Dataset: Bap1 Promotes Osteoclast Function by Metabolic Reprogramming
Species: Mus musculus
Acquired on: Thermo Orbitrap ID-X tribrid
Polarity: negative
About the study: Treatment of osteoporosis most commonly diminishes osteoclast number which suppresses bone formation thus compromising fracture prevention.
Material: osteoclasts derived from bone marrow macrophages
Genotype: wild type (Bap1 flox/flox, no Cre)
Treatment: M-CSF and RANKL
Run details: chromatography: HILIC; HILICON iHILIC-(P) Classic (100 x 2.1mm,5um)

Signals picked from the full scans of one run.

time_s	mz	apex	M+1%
322	185.082	1.7e3	-
322	118.030	1.6e3	-
322	270.102	1.6e3	-
324	499.289	3.1e3	-
324	111.056	1.8e3	-
326	611.047	8.9e3	-
326	498.234	3.6e3	-
327	373.222	1.1e4	-
327	123.975	9.5e3	-
327	655.843	4.5e3	-
329	124.014	1.6e4	-
329	80.965	1.1e4	-
329	69.341	8.7e3	-
329	250.021	8.4e3	-
329	752.084	7.2e3	-
329	123.965	6.2e3	-
329	374.038	5.4e3	-
329	646.052	4.3e3	-
329	124.021	4.3e3	-
329	124.042	3.5e3	-
329	498.239	3.2e3	-
329	83.232	3.1e3	-
329	173.093	3.1e3	-
331	500.052	3.6e4	-
331	124.012	3.5e4	-
331	124.017	1.2e4	-
331	123.997	9.2e3	-
331	124.019	9.0e3	-
331	123.995	8.5e3	-
331	373.219	7.7e3	-
331	444.259	7.5e3	-
331	69.342	6.7e3	-
331	124.049	6.5e3	-
331	374.035	6.2e3	-
331	521.037	5.8e3	-
331	124.020	5.8e3	-
331	124.422	5.1e3	-
331	363.097	4.3e3	-
331	569.272	4.2e3	-
331	123.595	4.1e3	-
331	69.341	3.4e3	-
331	83.233	3.0e3	-
331	133.052	2.4e3	-
331	83.232	1.7e3	-
332	81.953	4.0e4	-
332	249.029	1.6e4	-
332	249.031	9.1e3	-
332	874.086	7.5e3	-
332	249.032	6.5e3	-
332	128.007	5.5e3	-
332	628.061	5.2e3	-
332	108.977	3.7e3	-
332	433.114	1.8e3	-
334	874.102	1.0e4	-
334	132.868	2.0e3	-
336	271.004	2.9e4	-
336	164.000	9.8e3	-
336	123.999	6.9e3	-
336	470.231	5.1e3	-
336	81.962	4.3e3	-
336	124.092	2.9e3	-
336	80.957	2.1e3	-
338	128.035	3.4e4	-
338	721.104	3.1e4	27
338	596.080	2.8e4	-
338	286.061	4.1e3	-
339	721.094	3.5e4	24
339	74.025	2.6e4	-
339	304.071	2.0e4	-
339	345.214	1.9e4	23
339	173.496	1.6e4	-
339	286.189	9.4e3	-
339	335.096	7.1e3	-
339	127.897	5.1e3	-
339	270.812	4.6e3	-
339	207.990	4.6e3	-
339	143.071	3.8e3	-
339	155.071	2.6e3	-
339	372.165	2.6e3	-
339	166.062	2.4e3	-
339	205.072	2.1e3	-
341	472.072	3.6e4	15
341	93.009	3.0e4	-
341	76.970	2.9e4	-
341	147.030	2.6e4	-
341	526.119	2.4e4	26
341	818.137	2.0e4	-
341	258.182	1.8e4	-
341	162.982	1.0e4	-
341	86.515	9.7e3	-
341	152.002	9.4e3	-
341	86.514	7.8e3	-
341	82.041	7.3e3	-
341	493.052	6.9e3	-
341	175.047	5.3e3	-
341	241.217	4.8e3	-
341	130.041	4.3e3	-
341	141.020	4.1e3	-
341	159.066	4.0e3	-
341	154.087	3.0e3	-
341	149.046	2.9e3	-
341	137.024	2.9e3	-
341	166.051	2.6e3	-
341	242.176	2.4e3	-
341	117.056	2.3e3	-
341	142.041	2.3e3	-
343	293.176	2.4e4	27
343	161.045	2.1e4	-
343	368.037	2.0e4	-
343	272.173	1.9e4	-
343	143.035	1.7e4	-
343	75.009	1.6e4	-
343	145.051	1.6e4	-
343	96.970	1.4e4	-
343	372.225	1.1e4	-
343	818.125	1.0e4	-
343	119.035	9.2e3	-
343	131.035	8.8e3	-
343	95.025	8.3e3	-
343	346.075	8.2e3	-
343	266.088	6.8e3	-
343	239.077	5.7e3	-
343	222.062	5.7e3	-
343	414.247	5.7e3	-
343	458.048	5.4e3	-
343	85.004	5.0e3	-
343	82.030	4.7e3	-
343	112.999	3.5e3	-
343	139.051	3.4e3	-
343	146.025	3.1e3	-
343	158.082	3.0e3	-
343	225.062	2.6e3	-
343	127.040	2.5e3	-
343	69.009	2.4e3	-
343	169.087	2.3e3	-
343	243.124	1.7e3	-
344	113.024	2.0e4	-
344	71.014	2.0e4	-
344	343.210	1.9e4	-
344	116.928	1.8e4	-
344	194.906	1.6e4	-
344	281.249	1.6e4	-
344	80.965	1.6e4	-
344	250.039	1.5e4	-
344	96.977	1.4e4	-
344	449.109	1.1e4	-
344	228.064	8.9e3	-
344	175.025	8.3e3	-
344	424.033	7.1e3	-
344	253.217	6.5e3	-
344	269.213	6.2e3	-
344	174.957	5.0e3	-
344	295.094	4.4e3	-
344	215.033	4.2e3	-
344	416.251	3.8e3	-
344	138.031	3.4e3	-
344	173.045	3.2e3	-
344	165.067	3.1e3	-
344	140.035	3.1e3	-
344	100.004	3.1e3	-
344	173.082	3.0e3	-
344	212.835	2.7e3	-
344	248.974	2.6e3	-
344	118.030	2.2e3	-
344	111.056	2.0e3	-
346	155.002	2.5e4	-
346	101.024	2.2e4	-
346	130.051	2.2e4	-
346	78.959	2.1e4	-
346	242.052	8.9e3	-
346	115.040	4.7e3	-
346	309.109	4.6e3	-
346	99.926	3.0e3	-
348	431.091	2.4e4	-
348	95.980	2.3e4	-
348	154.062	2.0e4	-
348	315.204	1.4e4	-
348	653.143	1.2e4	-
348	173.003	7.5e3	-
348	271.061	6.3e3	-
348	144.975	6.1e3	-
348	473.274	4.9e3	-
348	170.997	4.3e3	-
348	93.019	3.5e3	-
348	171.139	3.1e3	-
348	198.954	2.1e3	-
350	168.028	3.8e4	-
350	386.242	3.4e4	22
350	188.056	2.6e4	-
350	315.081	2.0e4	-
350	272.089	1.5e4	-
350	431.093	1.3e4	-
350	328.059	1.0e4	-
350	307.075	6.4e3	-
350	257.078	5.2e3	-
350	125.018	4.3e3	-
350	184.002	3.3e3	-
350	288.066	3.0e3	-
350	76.519	2.5e3	-
350	117.075	1.5e3	-
